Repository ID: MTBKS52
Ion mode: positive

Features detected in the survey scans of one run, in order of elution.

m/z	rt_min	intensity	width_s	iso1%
575.508	16.82	4.2e1	9	-
704.654	16.82	3.7e1	4	-
112.085	16.82	2.4e1	14	-
662.639	16.83	6.5e1	6	-
658.606	16.83	4.5e1	3	-
643.575	16.83	3.3e1	5	-
532.478	16.83	2.3e1	7	-
528.538	16.83	2.2e1	7	-
380.331	16.83	2.2e1	5	-
498.488	16.83	2.1e1	5	-
103.955	16.83	1.9e1	3	-
752.703	16.83	1.8e1	2	-
393.289	16.84	5.5e1	7	-
694.669	16.84	4.1e1	4	-
688.656	16.84	3.9e1	3	-
689.654	16.84	3.1e1	7	-
454.380	16.84	1.7e1	4	-
625.655	16.84	1.7e1	4	-
795.513	16.84	1.5e1	5	-
636.627	16.84	6.5e1	7	-
579.555	16.84	4.6e1	4	-
712.657	16.84	3.5e1	5	-
510.491	16.84	2.9e1	2	-
102.091	16.84	2.0e1	6	-
581.561	16.85	4.9e1	11	-
588.524	16.85	4.3e1	5	-
668.605	16.85	4.2e1	8	-
615.551	16.85	3.6e1	3	-
682.621	16.85	3.1e1	3	-
533.339	16.85	1.6e1	7	-
452.389	16.85	1.4e1	5	-
594.583	16.86	6.8e1	7	-
582.575	16.86	6.2e1	6	-
596.591	16.86	6.1e1	8	-
610.615	16.86	6.0e1	4	-
631.570	16.86	4.9e1	5	-
414.270	16.86	4.7e1	7	-
663.640	16.86	3.7e1	4	-
655.600	16.86	3.6e1	4	-
709.636	16.86	2.4e1	4	-
526.420	16.86	2.2e1	12	-
521.476	16.86	2.1e1	5	-
675.489	16.86	1.9e1	3	-
493.437	16.86	1.8e1	6	-
406.323	16.87	7.0e1	6	-
566.558	16.87	6.1e1	8	-
414.260	16.87	5.0e1	6	-
522.489	16.87	3.2e1	7	-
512.512	16.87	2.7e1	5	-
751.533	16.87	2.1e1	4	-
726.664	16.87	2.1e1	6	-
261.136	16.87	1.8e1	5	-
564.539	16.88	5.3e1	8	-
357.258	16.88	3.6e1	9	-
526.525	16.88	3.1e1	4	-
708.495	16.88	2.7e1	4	-
445.313	16.88	2.7e1	6	-
568.567	16.89	4.9e1	12	-
674.630	16.89	4.5e1	7	-
560.502	16.89	4.2e1	5	-
587.512	16.89	3.6e1	7	-
856.195	16.89	2.2e1	4	-
491.421	16.89	2.0e1	8	-
690.662	16.90	5.3e1	7	-
563.513	16.90	4.4e1	5	-
575.517	16.90	4.2e1	3	-
553.532	16.90	3.2e1	10	-
855.197	16.90	2.1e1	6	-
850.242	16.90	1.9e1	4	-
623.612	16.90	5.6e1	9	-
517.436	16.90	1.8e1	7	-
484.372	16.90	1.8e1	5	-
582.586	16.91	6.2e1	5	-
552.536	16.91	5.8e1	16	-
664.651	16.91	5.5e1	9	-
601.531	16.91	3.8e1	5	-
443.321	16.91	2.3e1	5	-
695.602	16.91	2.0e1	4	-
650.646	16.92	6.0e1	6	-
652.657	16.92	5.2e1	6	-
564.534	16.92	4.8e1	3	-
647.605	16.92	4.7e1	10	-
635.613	16.92	4.3e1	4	-
591.546	16.92	4.0e1	8	-
561.495	16.92	3.4e1	14	-
521.466	16.92	2.4e1	4	-
507.448	16.92	2.1e1	4	-
672.607	16.93	4.7e1	4	-
587.522	16.93	3.8e1	8	-
736.695	16.93	3.1e1	5	-
746.689	16.93	3.0e1	5	-
570.574	16.93	2.3e1	3	-
610.598	16.94	6.1e1	8	-
554.539	16.94	4.3e1	3	-
654.633	16.94	3.4e1	3	-
750.508	16.94	2.9e1	7	-
728.666	16.94	2.4e1	5	-
559.482	16.94	2.4e1	8	-
103.955	16.94	2.1e1	11	-
664.458	16.94	2.0e1	8	-
504.432	16.94	1.7e1	5	-
676.639	16.95	5.7e1	7	-
647.594	16.95	4.9e1	9	-
562.516	16.95	4.6e1	4	-
685.629	16.95	3.7e1	4	-
560.494	16.95	3.6e1	6	-
341.260	16.95	2.0e1	4	-
662.648	16.95	7.0e1	5	-
592.573	16.95	6.7e1	6	-
538.156	16.95	5.8e1	6	-
617.564	16.95	4.8e1	14	-
663.473	16.95	3.9e1	3	-
655.577	16.95	3.6e1	9	-
684.623	16.95	3.5e1	11	-
357.260	16.95	2.8e1	3	-
535.489	16.95	2.6e1	4	-
634.608	16.96	6.8e1	14	-
665.651	16.96	3.7e1	4	-
149.023	16.96	3.6e1	3	-
686.637	16.96	3.5e1	4	-
657.587	16.96	3.4e1	4	-
748.726	16.96	2.4e1	3	-
482.462	16.96	2.0e1	4	-
579.411	16.96	1.5e1	5	-
622.606	16.97	7.1e1	5	-
580.568	16.97	6.7e1	12	-
582.576	16.97	6.2e1	8	-
603.537	16.97	4.2e1	6	-
656.602	16.97	3.5e1	7	-
371.279	16.97	3.4e1	5	-
508.480	16.97	2.9e1	8	-
129.986	16.97	2.2e1	5	-
124.087	16.97	1.4e1	8	-
674.634	16.98	4.7e1	5	-
565.536	16.98	4.4e1	8	-
588.534	16.98	4.3e1	6	-
659.617	16.98	3.7e1	6	-
671.599	16.98	3.5e1	4	-
494.451	16.98	2.4e1	5	-
704.664	16.99	4.3e1	6	-
645.592	16.99	4.3e1	4	-
600.541	16.99	3.6e1	5	-
526.525	16.99	3.5e1	6	-
547.479	16.99	2.7e1	3	-
399.302	16.99	2.6e1	6	-
265.962	16.99	1.4e1	6	-
646.608	17.00	5.4e1	4	-
662.637	17.00	4.6e1	4	-
536.505	17.00	4.5e1	24	-
522.487	17.00	3.8e1	5	-
589.524	17.00	3.4e1	10	-
643.582	17.00	3.3e1	3	-
525.506	17.00	3.0e1	4	-
751.711	17.00	2.0e1	6	-
615.550	17.01	4.1e1	5	-
651.651	17.01	4.0e1	5	-
542.545	17.01	3.4e1	2	-
631.580	17.01	3.4e1	3	-
500.505	17.01	1.2e1	3	-
566.554	17.01	6.2e1	3	-
624.619	17.01	5.7e1	10	-
628.551	17.01	3.7e1	5	-
531.434	17.01	3.6e1	2	-
616.570	17.02	6.0e1	16	-
644.584	17.02	4.8e1	5	-
567.545	17.02	3.9e1	3	-
579.539	17.02	3.8e1	4	-
586.500	17.02	3.6e1	4	-
669.572	17.02	3.3e1	3	-
708.157	17.02	3.1e1	4	71
528.417	17.02	2.3e1	4	-
718.709	17.02	2.3e1	3	-
267.179	17.03	3.7e1	3	-
957.530	17.03	3.2e1	4	-
341.296	17.03	2.3e1	3	-
284.183	17.04	6.8e1	4	-
685.432	17.04	6.2e1	5	-
615.530	17.04	5.4e1	7	-
209.159	17.04	3.4e1	3	-
193.155	17.05	4.7e1	5	-
384.345	17.05	3.7e1	5	-
340.778	17.05	3.6e1	3	-
705.531	17.05	2.1e1	4	-
393.304	17.05	1.8e1	3	-
339.645	17.06	6.7e1	3	-
376.314	17.06	5.6e1	3	-
211.167	17.06	4.1e1	4	-
146.981	17.06	3.9e1	18	-
390.297	17.06	3.8e1	4	-
304.304	17.06	3.6e1	4	-
338.995	17.06	2.5e1	3	-
954.609	17.06	5.1e1	5	70
685.620	17.06	3.9e1	5	-
627.547	17.06	3.4e1	6	-
721.571	17.07	4.1e1	6	-
531.394	17.07	3.2e1	4	-
817.636	17.07	1.7e1	4	-
643.575	17.08	3.3e1	4	-
485.360	17.08	2.6e1	3	-
705.682	17.08	2.3e1	3	-
635.392	17.08	1.5e1	4	-
648.633	17.09	6.5e1	3	-
313.227	17.09	2.9e1	7	-
380.331	17.09	1.8e1	4	-
410.332	17.09	1.8e1	5	-
647.609	17.10	5.8e1	4	-
489.339	17.10	3.3e1	4	-
714.670	17.10	3.0e1	4	-
683.617	17.10	2.9e1	3	-
482.395	17.10	2.3e1	6	-
681.714	17.10	2.1e1	4	-
644.599	17.11	6.7e1	13	-
621.591	17.11	6.4e1	4	-
595.583	17.11	5.9e1	8	-
674.645	17.11	5.7e1	8	-
672.607	17.11	5.4e1	8	-
614.538	17.11	5.2e1	9	-
637.638	17.11	5.0e1	4	-
487.363	17.11	3.2e1	7	-
590.552	17.12	6.6e1	7	-
596.604	17.12	6.4e1	6	-
577.536	17.12	5.2e1	5	-
540.534	17.12	4.9e1	17	-
750.508	17.12	4.4e1	3	-
549.507	17.12	4.2e1	7	-
553.528	17.12	4.1e1	3	-
357.260	17.12	3.9e1	4	-
102.127	17.12	3.4e1	20	-
570.454	17.12	3.1e1	4	-
717.687	17.12	2.6e1	4	-
103.958	17.12	2.2e1	7	-
658.603	17.12	6.7e1	6	-
602.550	17.12	5.9e1	13	-
642.572	17.12	4.8e1	3	-
563.512	17.12	4.3e1	6	-
551.519	17.12	3.9e1	4	-
673.614	17.12	3.9e1	7	-
687.637	17.12	3.6e1	7	-
546.484	17.12	3.5e1	8	-
523.495	17.12	3.4e1	9	-
639.534	17.12	2.7e1	7	-
711.659	17.12	2.6e1	4	-
619.580	17.13	7.0e1	18	-
579.546	17.13	6.5e1	8	-
605.562	17.13	6.2e1	6	-
609.599	17.13	5.9e1	4	-
391.286	17.13	5.1e1	6	-
702.664	17.13	4.7e1	4	-
668.610	17.13	4.5e1	5	-
522.496	17.13	4.4e1	6	-
712.658	17.13	3.6e1	4	-
535.488	17.13	3.4e1	4	-
933.505	17.13	2.2e1	3	-
149.024	17.13	2.0e1	3	-
603.534	17.14	5.9e1	5	-
651.642	17.14	5.6e1	5	-
675.649	17.14	4.7e1	3	-
629.547	17.14	4.1e1	4	-
584.486	17.14	3.2e1	5	-
746.537	17.14	2.7e1	4	-
583.590	17.14	2.5e1	8	-
453.401	17.14	1.4e1	6	-
552.530	17.15	6.9e1	4	-
628.558	17.15	5.6e1	6	-
603.552	17.15	5.6e1	3	-
567.553	17.15	5.0e1	6	-
670.609	17.15	4.1e1	4	-
575.513	17.16	5.3e1	8	-
643.570	17.16	4.9e1	7	-
589.538	17.16	4.9e1	7	-
685.626	17.16	3.8e1	9	-
547.476	17.16	3.7e1	5	-
532.471	17.16	3.5e1	8	-
525.497	17.16	3.2e1	13	-
528.414	17.16	3.1e1	5	-
444.330	17.16	1.4e1	5	-
678.676	17.17	5.9e1	7	-
540.540	17.17	5.6e1	3	-
563.521	17.17	4.5e1	5	-
391.280	17.17	3.3e1	13	-
484.369	17.17	2.6e1	5	-
511.495	17.17	2.2e1	4	-
414.274	17.17	1.6e1	4	-
694.684	17.17	5.6e1	12	-
677.652	17.17	4.8e1	10	-
586.513	17.17	4.4e1	8	-
728.678	17.17	3.6e1	4	-
599.499	17.17	3.3e1	3	-
526.418	17.17	3.0e1	4	-
758.713	17.17	2.9e1	5	-
575.395	17.17	2.4e1	5	-
380.333	17.17	2.2e1	3	-
646.613	17.18	7.0e1	10	-
621.597	17.18	7.0e1	4	-
660.625	17.18	6.8e1	15	-
568.571	17.18	6.8e1	8	-
562.515	17.18	6.6e1	9	-
640.574	17.18	5.2e1	7	-
645.583	17.18	4.8e1	9	-
526.528	17.18	4.0e1	4	-
750.713	17.18	3.0e1	5	-
506.463	17.18	2.6e1	8	-
485.384	17.18	1.5e1	6	-
623.605	17.19	6.6e1	4	-
661.616	17.19	6.1e1	10	-
654.613	17.19	6.0e1	6	-
573.497	17.19	4.1e1	5	-
217.102	17.19	3.3e1	4	-
555.554	17.19	2.9e1	7	-
769.664	17.19	1.7e1	5	-
500.511	17.19	1.7e1	6	-
538.515	17.20	7.0e1	6	-
401.285	17.20	4.4e1	16	-
500.503	17.20	1.9e1	7	-
407.334	17.20	1.6e1	5	-
552.540	17.21	7.1e1	13	-
550.518	17.21	6.9e1	14	-
593.558	17.21	6.8e1	9	-
680.646	17.21	6.7e1	3	-
607.582	17.21	6.6e1	9	-
672.614	17.21	5.8e1	5	-
663.631	17.21	5.5e1	8	-
587.514	17.21	5.1e1	6	-
533.476	17.21	3.4e1	6	-
494.454	17.21	2.4e1	13	-
484.378	17.21	2.0e1	5	-
158.970	17.21	1.7e1	4	-
182.189	17.22	5.5e1	12	-
617.564	17.22	5.3e1	10	-
441.297	17.22	5.2e1	9	-
537.501	17.22	4.5e1	14	-
583.577	17.22	3.8e1	10	-
714.651	17.22	3.7e1	7	-
544.470	17.22	3.3e1	5	-
429.305	17.22	3.2e1	10	-
725.656	17.22	2.9e1	4	-
694.479	17.22	2.4e1	7	-
542.552	17.22	2.3e1	6	-
619.416	17.22	2.2e1	4	-
226.954	17.22	2.1e1	10	-
149.022	17.22	1.3e1	3	-
698.633	17.23	5.3e1	4	-
748.695	17.23	4.5e1	4	-
553.538	17.23	4.2e1	5	-
706.694	17.23	4.0e1	2	-
465.404	17.23	1.8e1	4	-
690.658	17.23	6.4e1	10	-
615.541	17.23	5.3e1	5	-
631.575	17.23	5.3e1	13	-
601.520	17.23	5.2e1	13	-
273.162	17.23	2.7e1	8	-
355.275	17.23	2.2e1	5	-
466.408	17.23	2.0e1	5	-
623.614	17.24	6.7e1	4	-
700.630	17.24	5.7e1	5	-
565.534	17.24	5.5e1	21	-
526.515	17.24	5.1e1	4	-
668.591	17.24	4.0e1	3	-
574.519	17.24	3.9e1	3	-
627.543	17.24	3.7e1	6	-
570.587	17.24	3.6e1	9	-
677.512	17.24	3.3e1	5	-
532.480	17.24	3.0e1	3	-
518.456	17.24	2.9e1	5	-
558.479	17.24	2.9e1	4	-
543.447	17.24	2.7e1	6	-
541.547	17.24	2.4e1	16	-
588.535	17.25	5.8e1	13	-
577.540	17.25	5.8e1	4	-
146.982	17.25	4.1e1	6	-
724.672	17.25	3.9e1	8	-
655.596	17.25	3.4e1	4	-
512.512	17.25	3.3e1	6	-
762.714	17.25	2.8e1	5	-
112.088	17.25	2.6e1	15	-
959.554	17.25	2.2e1	6	-
366.310	17.25	1.8e1	4	-
746.554	17.25	1.7e1	4	-
261.126	17.25	1.7e1	7	-
644.587	17.26	6.7e1	5	-
419.308	17.26	4.7e1	7	-
443.326	17.26	4.5e1	11	-
573.487	17.26	4.3e1	3	-
746.700	17.26	3.7e1	5	-
776.723	17.26	2.3e1	4	-
129.985	17.26	2.1e1	5	-
692.678	17.27	6.3e1	6	-
536.503	17.27	5.8e1	23	-
554.558	17.27	5.7e1	5	-
540.541	17.27	5.6e1	5	-
548.497	17.27	4.8e1	6	-
487.357	17.27	3.9e1	12	-
585.488	17.27	3.4e1	9	-
667.674	17.27	2.8e1	4	-
505.432	17.27	2.2e1	11	-
355.271	17.27	2.0e1	5	-
749.737	17.27	2.0e1	5	-
335.276	17.27	1.4e1	5	-
357.255	17.28	4.2e1	6	-
561.502	17.28	4.1e1	5	-
